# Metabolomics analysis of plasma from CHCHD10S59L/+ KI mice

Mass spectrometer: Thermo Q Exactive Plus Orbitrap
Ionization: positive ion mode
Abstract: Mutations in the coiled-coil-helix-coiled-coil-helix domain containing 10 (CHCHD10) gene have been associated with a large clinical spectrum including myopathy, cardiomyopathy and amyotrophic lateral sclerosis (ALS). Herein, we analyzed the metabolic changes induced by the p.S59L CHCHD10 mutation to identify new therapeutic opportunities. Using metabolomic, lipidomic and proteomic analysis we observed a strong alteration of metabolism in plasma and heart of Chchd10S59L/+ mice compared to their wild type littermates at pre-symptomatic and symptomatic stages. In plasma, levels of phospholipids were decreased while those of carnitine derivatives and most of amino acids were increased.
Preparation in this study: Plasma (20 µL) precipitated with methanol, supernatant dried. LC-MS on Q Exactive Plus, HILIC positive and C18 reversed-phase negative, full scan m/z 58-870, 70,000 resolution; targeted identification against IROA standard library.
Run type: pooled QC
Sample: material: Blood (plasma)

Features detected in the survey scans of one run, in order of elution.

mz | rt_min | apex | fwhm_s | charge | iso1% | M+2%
128.082 | 4.74 | 3.6e5 | 8 | - | - | -
351.138 | 4.75 | 8.8e5 | 13 | 1 | 22 | -
757.107 | 4.75 | 4.9e5 | 2 | 1 | 22 | 26
74.072 | 4.75 | 2.7e6 | 8 | - | - | -
382.061 | 4.76 | 1.2e6 | 3 | 1 | 7 | 11
418.217 | 4.78 | 4.3e5 | 14 | - | - | -
388.069 | 4.78 | 5.6e5 | 3 | - | - | -
348.149 | 4.79 | 1.2e6 | 2 | - | - | -
132.031 | 4.79 | 7.3e5 | 7 | - | - | -
342.141 | 4.79 | 4.2e5 | 1 | - | - | -
793.156 | 4.79 | 5.7e5 | 2 | 1 | 26 | 29
138.039 | 4.81 | 1.3e6 | 13 | - | - | -
179.065 | 4.81 | 5.2e5 | 13 | - | - | -
156.049 | 4.81 | 3.4e5 | 12 | - | - | -
242.066 | 4.82 | 4.8e5 | 10 | - | - | -
118.123 | 4.83 | 4.8e5 | 7 | - | - | -
86.061 | 4.84 | 5.5e5 | 8 | - | - | -
112.087 | 4.85 | 2.5e6 | 10 | 1 | 6 | -
163.057 | 4.87 | 4.0e5 | 9 | - | - | -
154.105 | 4.87 | 3.7e5 | 13 | - | - | -
156.121 | 4.89 | 1.5e6 | 14 | - | - | -
184.116 | 4.89 | 1.3e6 | 14 | 1 | 9 | -
112.076 | 4.89 | 4.5e5 | 9 | 1 | 10 | -
424.343 | 4.89 | 1.9e6 | 12 | - | - | -
425.347 | 4.92 | 5.7e5 | 9 | - | - | -
111.056 | 4.94 | 4.1e5 | 2 | - | - | -
304.203 | 4.94 | 5.7e5 | 6 | - | - | -
178.142 | 4.95 | 6.6e5 | 14 | - | - | -
102.092 | 4.95 | 6.2e5 | 5 | - | - | -
198.168 | 4.96 | 2.5e6 | 5 | - | - | -
406.217 | 4.96 | 5.0e5 | 16 | 1 | 28 | -
150.128 | 4.96 | 4.9e5 | 132 | 1 | 15 | -
60.045 | 4.96 | 4.4e5 | 14 | - | - | -
232.153 | 4.97 | 7.8e5 | 15 | - | - | -
102.092 | 4.98 | 6.4e5 | 5 | - | - | -
174.149 | 4.99 | 2.7e6 | 7 | 1 | 10 | -
111.056 | 5.00 | 6.0e5 | 4 | - | - | -
137.108 | 5.02 | 3.9e5 | 6 | - | - | -
195.123 | 5.02 | 3.7e5 | 164 | - | - | -
114.092 | 5.03 | 6.3e5 | 79 | - | - | -
60.045 | 5.03 | 4.5e5 | 58 | - | - | -
140.082 | 5.03 | 8.8e5 | 4 | - | - | -
112.076 | 5.04 | 5.3e5 | 6 | - | - | -
209.096 | 5.05 | 5.5e5 | 8 | 1 | 9 | -
216.069 | 5.06 | 3.6e5 | 7 | - | - | -
339.156 | 5.07 | 5.9e5 | 17 | - | - | -
418.158 | 5.07 | 3.6e5 | 7 | - | - | -
398.328 | 5.08 | 2.7e6 | 10 | 1 | 26 | -
245.093 | 5.08 | 4.9e5 | 8 | - | - | -
86.061 | 5.09 | 5.5e5 | 6 | - | - | -
159.158 | 5.11 | 9.9e5 | 8 | - | - | -
111.056 | 5.11 | 8.5e5 | 21 | - | - | -
271.202 | 5.14 | 4.0e5 | 51 | - | - | -
396.312 | 5.15 | 6.7e5 | 9 | 1 | 26 | -
289.101 | 5.15 | 4.6e5 | 12 | - | - | -
242.176 | 5.18 | 1.3e6 | 11 | - | - | -
114.067 | 5.19 | 1.3e6 | 21 | - | - | -
325.249 | 5.19 | 1.1e6 | 3 | 1 | 20 | -
170.118 | 5.19 | 6.9e5 | 3 | - | - | -
272.136 | 5.20 | 4.5e5 | 6 | - | - | -
370.297 | 5.22 | 2.4e6 | 11 | - | - | -
305.135 | 5.22 | 4.8e5 | 1 | - | - | -
371.300 | 5.23 | 5.3e5 | 11 | - | - | -
267.146 | 5.24 | 3.9e5 | 6 | - | - | -
564.361 | 5.25 | 5.9e5 | 9 | - | - | -
114.092 | 5.25 | 5.4e5 | 12 | - | - | -
174.149 | 5.27 | 1.0e6 | 6 | - | - | -
99.092 | 5.27 | 5.3e5 | 7 | - | - | -
188.129 | 5.27 | 5.4e5 | 11 | - | - | -
142.123 | 5.29 | 3.6e5 | 10 | - | - | -
373.316 | 5.30 | 7.4e5 | 7 | - | - | -
364.123 | 5.30 | 6.7e5 | 4 | - | - | -
348.149 | 5.30 | 6.1e5 | 2 | - | - | -
180.087 | 5.30 | 3.5e5 | 3 | - | - | -
305.134 | 5.30 | 3.5e5 | 2 | - | - | -
275.143 | 5.31 | 1.6e6 | 16 | - | - | -
116.082 | 5.34 | 4.1e5 | 7 | - | - | -
368.281 | 5.35 | 6.7e5 | 8 | 1 | 25 | -
346.224 | 5.35 | 5.0e5 | 6 | 1 | 20 | -
478.239 | 5.36 | 3.5e5 | 8 | 1 | 28 | -
115.124 | 5.37 | 3.8e5 | 82 | - | - | -
272.136 | 5.38 | 4.3e5 | 6 | 1 | 15 | -
196.108 | 5.39 | 4.1e5 | 8 | 1 | 12 | -
130.159 | 5.39 | 5.8e5 | 164 | - | - | -
297.182 | 5.41 | 8.5e5 | 6 | - | - | -
305.135 | 5.42 | 4.1e5 | 2 | 1 | 11 | -
180.087 | 5.42 | 3.3e5 | 1 | - | - | -
348.149 | 5.42 | 4.2e5 | 1 | - | - | -
365.107 | 5.43 | 4.6e5 | 17 | 1 | 15 | -
242.151 | 5.44 | 7.6e5 | 6 | 1 | 15 | -
293.133 | 5.45 | 3.9e5 | 6 | 1 | 20 | -
359.190 | 5.48 | 1.1e6 | 6 | 1 | 24 | 33
134.118 | 5.49 | 2.0e6 | 6 | - | - | -
300.193 | 5.49 | 4.1e5 | 16 | - | - | -
98.097 | 5.49 | 3.3e5 | 7 | - | - | -
267.117 | 5.50 | 2.7e6 | 4 | 1 | 13 | 5
86.061 | 5.50 | 6.5e5 | 35 | - | - | -
360.229 | 5.50 | 3.5e5 | 12 | 1 | 24 | -
192.124 | 5.51 | 3.4e5 | 7 | - | - | -
364.122 | 5.54 | 1.2e6 | 4 | 1 | 14 | -
348.149 | 5.54 | 1.1e6 | 2 | - | - | -
180.087 | 5.54 | 5.3e5 | 4 | - | - | -
380.097 | 5.54 | 3.4e5 | 4 | - | - | -
192.160 | 5.57 | 1.1e6 | 6 | 1 | 11 | -
160.108 | 5.57 | 4.6e5 | 5 | - | - | -
321.218 | 5.58 | 8.5e5 | 15 | 1 | 22 | -
86.097 | 5.60 | 1.3e6 | 7 | 1 | 7 | -
88.076 | 5.61 | 2.3e6 | 172 | - | - | -
344.281 | 5.61 | 1.4e6 | 6 | 1 | 20 | -
74.061 | 5.63 | 1.3e6 | 12 | - | - | -
237.197 | 5.65 | 3.7e5 | 5 | 1 | 22 | -
348.149 | 5.66 | 4.7e5 | 1 | - | - | -
186.088 | 5.66 | 4.7e5 | 6 | - | - | -
180.087 | 5.66 | 3.8e5 | 2 | - | - | -
342.265 | 5.70 | 4.0e5 | 11 | - | - | -
315.229 | 5.70 | 7.1e5 | 7 | 1 | 17 | -
213.197 | 5.73 | 3.7e5 | 5 | - | - | -
215.176 | 5.75 | 6.1e5 | 6 | 1 | 12 | -
559.333 | 5.75 | 8.9e5 | 4 | 1 | 32 | 6
172.120 | 5.76 | 5.0e5 | 5 | - | - | -
174.124 | 5.76 | 6.2e5 | 6 | 1 | 9 | -
116.108 | 5.78 | 1.1e6 | 7 | - | - | -
98.097 | 5.78 | 4.8e5 | 7 | 1 | 8 | -
287.234 | 5.80 | 1.6e6 | 5 | 1 | 18 | -
363.229 | 5.80 | 4.9e5 | 7 | - | - | -
112.076 | 5.82 | 6.2e5 | 46 | - | - | -
72.082 | 5.84 | 1.0e6 | 74 | - | - | -
335.198 | 5.85 | 7.0e5 | 5 | - | - | -
681.498 | 5.87 | 7.3e5 | 3 | 2 | 72 | -
608.387 | 5.87 | 5.3e5 | 5 | 1 | 29 | 9
59.061 | 5.87 | 3.3e5 | 30 | - | - | -
272.136 | 5.87 | 3.5e5 | 6 | - | - | -
456.333 | 5.88 | 7.5e5 | 5 | 1 | 27 | -
147.064 | 5.88 | 4.6e5 | 2 | - | - | -
143.073 | 5.88 | 3.6e5 | 1 | - | - | -
118.087 | 5.89 | 2.8e6 | 169 | - | - | -
191.107 | 5.89 | 9.1e5 | 14 | - | - | -
114.067 | 5.89 | 1.1e6 | 35 | 1 | 5 | -
180.087 | 5.89 | 4.8e5 | 11 | - | - | -
348.149 | 5.89 | 4.0e5 | 4 | - | - | -
83.061 | 5.90 | 1.4e6 | 75 | - | - | -
181.109 | 5.90 | 3.6e5 | 3 | - | - | -
106.087 | 5.90 | 1.9e6 | 218 | - | - | -
226.144 | 5.90 | 1.3e6 | 10 | - | - | -
61.041 | 5.91 | 8.8e5 | 2 | - | - | -
149.101 | 5.91 | 8.2e5 | 135 | - | - | -
158.118 | 5.91 | 7.8e5 | 5 | - | - | -
577.413 | 5.91 | 4.9e5 | 2 | 1 | 55 | -
374.209 | 5.91 | 4.9e5 | 3 | - | - | -
237.088 | 5.91 | 3.8e5 | 5 | - | - | -
166.087 | 5.91 | 9.4e5 | 21 | - | - | -
86.061 | 5.91 | 7.1e5 | 16 | - | - | -
74.097 | 5.91 | 1.2e6 | 1 | - | - | -
305.135 | 5.91 | 5.1e5 | 5 | 1 | 10 | -
143.073 | 5.92 | 8.1e5 | 4 | - | - | -
380.097 | 5.92 | 8.1e5 | 4 | 1 | 12 | -
117.058 | 5.92 | 7.1e5 | 4 | - | - | -
160.076 | 5.92 | 6.4e5 | 4 | 1 | 14 | -
114.092 | 5.92 | 5.9e5 | 45 | - | - | -
142.065 | 5.92 | 5.7e5 | 2 | - | - | -
136.112 | 5.92 | 4.9e5 | 8 | - | - | -
409.188 | 5.92 | 3.5e5 | 3 | 1 | 19 | -
132.081 | 5.92 | 2.4e6 | 4 | 1 | 11 | -
130.066 | 5.92 | 1.2e6 | 5 | 1 | 13 | -
120.081 | 5.92 | 7.3e5 | 19 | - | - | -
337.213 | 5.92 | 6.9e5 | 3 | 1 | 17 | -
170.060 | 5.93 | 1.9e6 | 4 | 1 | 13 | -
145.076 | 5.93 | 3.7e5 | 6 | - | - | -
209.093 | 5.93 | 1.6e6 | 4 | 1 | 13 | -
243.054 | 5.93 | 1.1e6 | 3 | 1 | 11 | -
157.076 | 5.93 | 9.2e5 | 6 | - | - | -
192.065 | 5.93 | 7.9e5 | 3 | 1 | 19 | -
366.276 | 5.93 | 7.2e5 | 3 | - | - | -
100.076 | 5.93 | 3.8e5 | 10 | - | - | -
136.076 | 5.93 | 3.8e5 | 5 | - | - | -
115.055 | 5.94 | 5.6e5 | 3 | - | - | -
142.065 | 5.94 | 5.3e5 | 1 | - | - | -
158.084 | 5.94 | 5.1e5 | 5 | - | - | -
60.045 | 5.94 | 4.2e5 | 6 | - | - | -
323.234 | 5.94 | 5.6e5 | 3 | 1 | 22 | -
74.097 | 5.95 | 1.2e6 | 5 | - | - | -
327.117 | 5.95 | 5.8e5 | 2 | 1 | 10 | -
667.482 | 5.95 | 3.4e5 | 3 | - | - | -
231.075 | 5.95 | 3.3e5 | 2 | - | - | -
329.244 | 5.95 | 5.4e5 | 3 | 1 | 20 | -
475.134 | 5.95 | 1.0e6 | 2 | 1 | 23 | -
186.161 | 5.95 | 3.7e5 | 3 | - | - | -
701.208 | 5.95 | 3.5e5 | 1 | - | - | -
362.243 | 5.96 | 6.0e5 | 2 | 1 | 20 | -
543.122 | 5.96 | 4.5e5 | 2 | 1 | 36 | -
343.110 | 5.96 | 3.4e5 | 2 | 1 | 20 | -
74.061 | 5.96 | 5.4e5 | 5 | - | - | -
61.041 | 5.97 | 8.0e5 | 3 | - | - | -
132.102 | 5.97 | 2.6e6 | 67 | 1 | 8 | -
114.067 | 5.97 | 1.4e6 | 2 | - | - | -
170.118 | 5.97 | 1.3e6 | 1 | 1 | 11 | -
375.211 | 5.97 | 9.3e5 | 3 | 1 | 21 | -
143.082 | 5.97 | 8.8e5 | 1 | - | - | -
173.093 | 5.97 | 8.5e5 | 1 | - | - | -
104.108 | 5.97 | 7.6e5 | 4 | - | - | -
325.250 | 5.97 | 7.3e5 | 1 | 1 | 22 | -
111.056 | 5.97 | 7.2e5 | 1 | - | - | -
316.249 | 5.97 | 7.1e5 | 4 | - | - | -
210.111 | 5.97 | 6.4e5 | 2 | 1 | 12 | -
171.077 | 5.97 | 6.2e5 | 1 | - | - | -
189.087 | 5.97 | 6.2e5 | 1 | - | - | -
317.049 | 5.97 | 6.0e5 | 3 | 1 | 19 | -
113.072 | 5.97 | 5.7e5 | 1 | - | - | -
231.098 | 5.97 | 5.6e5 | 1 | - | - | -
330.203 | 5.97 | 4.6e5 | 1 | - | - | -
125.071 | 5.97 | 4.1e5 | 1 | - | - | -
97.040 | 5.97 | 4.1e5 | 3 | - | - | -
81.046 | 5.97 | 3.9e5 | 2 | - | - | -
188.129 | 5.97 | 3.8e5 | 1 | - | - | -
153.066 | 5.97 | 3.7e5 | 1 | - | - | -
192.160 | 5.97 | 3.5e5 | 1 | - | - | -
385.037 | 5.98 | 1.3e6 | 3 | 1 | 13 | -
83.061 | 5.98 | 1.3e6 | 5 | - | - | -
223.989 | 5.98 | 3.4e5 | 2 | - | - | -
319.151 | 5.98 | 1.4e6 | 1 | 1 | 15 | -
173.079 | 5.99 | 4.3e5 | 4 | - | - | -
72.082 | 5.99 | 1.1e6 | 4 | - | - | -
116.108 | 5.99 | 9.6e5 | 3 | 1 | 8 | -
98.097 | 5.99 | 3.3e5 | 3 | - | - | -
248.126 | 5.99 | 2.2e6 | 5 | - | - | -
217.105 | 5.99 | 4.2e5 | 6 | - | - | -
194.115 | 6.00 | 3.7e5 | 5 | - | - | -
80.949 | 6.00 | 2.6e6 | 4 | - | - | -
211.069 | 6.00 | 1.1e6 | 3 | 1 | 7 | -
82.946 | 6.00 | 9.6e5 | 3 | - | - | -
347.232 | 6.00 | 8.1e5 | 4 | 1 | 20 | -
282.230 | 6.00 | 4.0e5 | 3 | 1 | 14 | -
281.905 | 6.00 | 4.0e5 | 3 | - | - | -
61.041 | 6.01 | 8.0e5 | 3 | - | - | -
497.348 | 6.01 | 7.3e5 | 2 | 1 | 29 | -
174.124 | 6.01 | 6.7e5 | 5 | 1 | 7 | -
191.082 | 6.02 | 4.7e5 | 3 | - | - | -
102.092 | 6.03 | 5.7e5 | 7 | - | - | -
211.070 | 6.04 | 1.1e6 | 1 | - | - | -
128.071 | 6.05 | 1.3e6 | 2 | - | - | -
227.041 | 6.05 | 4.6e5 | 5 | - | - | -
295.943 | 6.06 | 6.0e5 | 10 | - | - | -
132.004 | 6.06 | 1.5e6 | 10 | - | - | -
83.061 | 6.06 | 9.8e5 | 7 | - | - | -
805.350 | 6.07 | 1.2e6 | 7 | - | - | -
90.986 | 6.07 | 6.3e5 | 10 | - | - | -
158.986 | 6.07 | 4.3e5 | 2 | - | - | -
199.991 | 6.07 | 4.2e5 | 6 | - | - | -
731.845 | 6.07 | 3.7e5 | 5 | - | - | -
736.860 | 6.07 | 2.8e6 | 8 | - | - | -
170.079 | 6.07 | 1.9e6 | 10 | - | - | -
668.872 | 6.07 | 9.2e5 | 7 | - | - | -
772.859 | 6.07 | 7.9e5 | 8 | - | - | -
737.362 | 6.07 | 7.5e5 | 7 | - | - | -
839.344 | 6.07 | 4.7e5 | 5 | - | - | -
226.862 | 6.08 | 6.0e5 | 6 | - | - | -
92.982 | 6.08 | 5.8e5 | 9 | - | - | -
128.071 | 6.08 | 1.1e6 | 3 | - | - | -
635.882 | 6.08 | 2.8e6 | 9 | - | - | -
203.053 | 6.08 | 5.3e5 | 5 | - | - | -
703.869 | 6.09 | 2.3e6 | 9 | 1 | 39 | -
500.907 | 6.09 | 1.3e6 | 9 | - | - | -
91.981 | 6.09 | 1.2e6 | 10 | - | - | -
771.356 | 6.09 | 1.1e6 | 7 | - | - | -
184.058 | 6.09 | 4.4e5 | 8 | - | - | -
160.969 | 6.09 | 9.0e5 | 9 | - | - | -
737.863 | 6.09 | 3.7e5 | 6 | - | - | -
228.085 | 6.10 | 6.9e5 | 10 | - | - | -
135.003 | 6.10 | 5.6e5 | 9 | - | - | -
432.919 | 6.10 | 1.8e6 | 9 | 1 | 9 | -
765.839 | 6.10 | 6.6e5 | 2 | - | - | -
636.883 | 6.11 | 1.2e6 | 9 | - | - | -
805.851 | 6.11 | 7.8e5 | 6 | - | - | -
828.813 | 6.11 | 5.6e5 | 7 | - | - | -
703.368 | 6.11 | 5.2e5 | 7 | - | - | -
867.822 | 6.11 | 4.0e5 | 4 | - | - | -
799.834 | 6.11 | 6.4e5 | 4 | 1 | 38 | -
245.075 | 6.11 | 3.5e5 | 5 | - | - | -
760.825 | 6.12 | 1.0e6 | 7 | - | - | -
194.115 | 6.12 | 5.1e5 | 4 | - | - | -
156.063 | 6.12 | 5.1e5 | 7 | - | - | -
375.211 | 6.12 | 4.9e5 | 2 | 1 | 38 | -
833.827 | 6.12 | 3.4e5 | 6 | 1 | 53 | -
488.874 | 6.13 | 2.2e6 | 7 | 1 | 9 | 31
692.837 | 6.13 | 1.3e6 | 7 | - | - | -
221.111 | 6.13 | 4.7e5 | 5 | - | - | -
80.949 | 6.13 | 2.8e6 | 9 | - | - | -
352.899 | 6.13 | 2.2e6 | 8 | - | - | -
218.920 | 6.13 | 2.1e6 | 9 | - | - | -
230.064 | 6.13 | 2.0e6 | 9 | - | - | -
556.861 | 6.13 | 1.9e6 | 7 | 1 | 9 | 33
624.849 | 6.13 | 1.6e6 | 8 | - | - | -
211.070 | 6.13 | 1.4e6 | 8 | - | - | -
422.883 | 6.13 | 9.3e5 | 8 | - | - | -
354.896 | 6.13 | 7.9e5 | 6 | - | - | -
626.847 | 6.13 | 6.8e5 | 4 | - | - | -
82.946 | 6.14 | 1.0e6 | 8 | - | - | -
694.835 | 6.14 | 4.3e5 | 8 | - | - | -
762.823 | 6.14 | 3.7e5 | 7 | - | - | -
202.069 | 6.14 | 1.1e6 | 11 | - | - | -
319.151 | 6.15 | 2.3e6 | 10 | 1 | 15 | -
327.117 | 6.15 | 1.7e6 | 10 | 1 | 13 | -
90.968 | 6.15 | 6.8e5 | 3 | - | - | -
158.943 | 6.15 | 4.6e5 | 3 | - | - | -
623.319 | 6.16 | 8.5e5 | 2 | 1 | 37 | -
713.289 | 6.16 | 5.0e5 | 2 | 1 | 33 | -
583.326 | 6.16 | 4.3e5 | 2 | - | - | -
645.301 | 6.16 | 9.4e5 | 2 | 1 | 28 | -
83.061 | 6.17 | 1.3e6 | 4 | - | - | -
226.861 | 6.17 | 3.6e5 | 5 | - | - | -
347.232 | 6.17 | 5.6e5 | 5 | - | - | -
128.071 | 6.19 | 1.5e6 | 2 | - | - | -
103.055 | 6.20 | 7.3e5 | 1 | - | - | -
302.197 | 6.20 | 4.8e5 | 8 | 1 | 20 | -
72.082 | 6.20 | 4.5e5 | 5 | - | - | -
141.066 | 6.20 | 6.1e5 | 1 | - | - | -
310.058 | 6.21 | 6.6e5 | 4 | 1 | 14 | -
74.097 | 6.21 | 7.3e5 | 1 | - | - | -
61.041 | 6.22 | 8.0e5 | 5 | - | - | -
123.056 | 6.22 | 6.8e5 | 1 | 1 | 9 | -
332.040 | 6.22 | 5.8e5 | 4 | 1 | 17 | -
310.020 | 6.23 | 8.7e5 | 2 | - | - | -
270.065 | 6.23 | 6.5e5 | 4 | 1 | 11 | -
104.108 | 6.23 | 6.3e5 | 6 | - | - | -
400.027 | 6.23 | 3.7e5 | 3 | - | - | -
141.066 | 6.23 | 1.7e6 | 2 | 1 | 8 | -
266.056 | 6.23 | 1.4e6 | 2 | 1 | 9 | -
288.038 | 6.23 | 9.4e5 | 2 | 1 | 10 | -
652.414 | 6.24 | 3.8e5 | 3 | 1 | 33 | -
378.008 | 6.24 | 3.8e5 | 2 | - | - | -
72.082 | 6.24 | 7.6e5 | 5 | 1 | 6 | -
112.076 | 6.24 | 5.2e5 | 23 | - | - | -
657.369 | 6.24 | 3.9e5 | 2 | - | - | -
278.038 | 6.24 | 1.0e6 | 6 | 1 | 12 | -
617.977 | 6.25 | 4.8e5 | 6 | - | - | -
414.014 | 6.25 | 9.1e5 | 6 | - | - | -
549.989 | 6.25 | 7.9e5 | 7 | 1 | 21 | -
288.218 | 6.26 | 1.3e6 | 2 | 1 | 16 | -
482.001 | 6.26 | 9.2e5 | 7 | 1 | 16 | -
116.108 | 6.27 | 3.5e5 | 5 | - | - | -
118.066 | 6.27 | 1.0e6 | 8 | - | - | -
131.050 | 6.27 | 4.2e5 | 7 | 1 | 17 | -
465.100 | 6.28 | 8.0e5 | 4 | 1 | 23 | -
397.113 | 6.28 | 5.5e5 | 5 | - | - | -
149.060 | 6.28 | 6.3e5 | 7 | - | - | -
83.061 | 6.29 | 1.2e6 | 10 | - | - | -
74.061 | 6.30 | 6.0e5 | 18 | - | - | -
191.082 | 6.31 | 4.5e5 | 2 | - | - | -
124.087 | 6.32 | 4.2e5 | 9 | - | - | -
567.239 | 6.33 | 7.7e5 | 3 | 1 | 33 | -
150.128 | 6.33 | 5.2e5 | 13 | - | - | -
248.126 | 6.34 | 9.7e5 | 6 | 1 | 13 | -
286.177 | 6.34 | 8.2e5 | 2 | 1 | 14 | -
555.295 | 6.34 | 5.0e5 | 4 | - | - | -
274.202 | 6.34 | 4.6e5 | 2 | 1 | 16 | -
595.287 | 6.34 | 3.3e5 | 4 | 1 | 28 | -
559.333 | 6.34 | 1.0e6 | 2 | 1 | 36 | -
136.112 | 6.35 | 7.6e5 | 14 | - | - | -
289.101 | 6.35 | 1.2e6 | 2 | 1 | 15 | -
312.108 | 6.35 | 4.8e5 | 3 | 1 | 16 | -
252.075 | 6.36 | 9.3e5 | 3 | 1 | 14 | -
186.161 | 6.36 | 4.4e5 | 2 | - | - | -
158.154 | 6.36 | 3.7e5 | 18 | - | - | -
577.413 | 6.36 | 4.6e5 | 2 | 1 | 40 | -
317.185 | 6.37 | 6.3e5 | 2 | 1 | 21 | -
362.242 | 6.37 | 6.1e5 | 2 | 1 | 19 | -
295.203 | 6.37 | 5.2e5 | 2 | 1 | 19 | -
366.276 | 6.37 | 4.2e5 | 2 | 1 | 26 | -
222.150 | 6.37 | 4.0e5 | 4 | 1 | 19 | -
173.165 | 6.37 | 3.4e5 | 2 | - | - | -
282.230 | 6.37 | 9.5e5 | 2 | 1 | 17 | -
196.145 | 6.37 | 5.3e5 | 2 | - | - | -
124.087 | 6.37 | 4.5e5 | 24 | - | - | -
543.429 | 6.37 | 4.1e5 | 2 | 1 | 50 | -
479.303 | 6.37 | 3.6e5 | 2 | 1 | 29 | -
181.109 | 6.38 | 1.4e6 | 2 | 1 | 9 | -
158.118 | 6.38 | 1.3e6 | 2 | 1 | 12 | -
61.041 | 6.38 | 9.8e5 | 18 | - | - | -
60.045 | 6.38 | 4.5e5 | 36 | - | - | -
237.197 | 6.38 | 4.4e5 | 3 | 1 | 20 | -
113.072 | 6.38 | 8.8e5 | 2 | - | - | -
152.107 | 6.38 | 4.3e5 | 2 | - | - | -
70.066 | 6.38 | 4.1e5 | 33 | - | - | -
283.112 | 6.39 | 6.4e5 | 2 | - | - | -
140.071 | 6.39 | 5.2e5 | 4 | - | - | -
85.065 | 6.39 | 4.6e5 | 2 | - | - | -
194.118 | 6.39 | 4.4e5 | 20 | - | - | -
167.118 | 6.39 | 4.1e5 | 2 | - | - | -
120.102 | 6.39 | 3.8e5 | 25 | - | - | -
156.102 | 6.39 | 3.5e5 | 3 | - | - | -
88.076 | 6.39 | 1.8e6 | 34 | - | - | -
223.142 | 6.39 | 1.6e6 | 3 | 1 | 11 | -
83.061 | 6.39 | 1.1e6 | 1 | - | - | -
129.103 | 6.39 | 4.2e5 | 2 | - | - | -
130.160 | 6.39 | 3.8e5 | 21 | - | - | -
201.160 | 6.39 | 3.4e5 | 3 | - | - | -
172.170 | 6.39 | 6.6e5 | 2 | 1 | 12 | -
151.116 | 6.39 | 5.7e5 | 39 | - | - | -
282.280 | 6.39 | 5.3e5 | 11 | 1 | 27 | -
176.129 | 6.40 | 1.4e6 | 2 | 1 | 9 | -
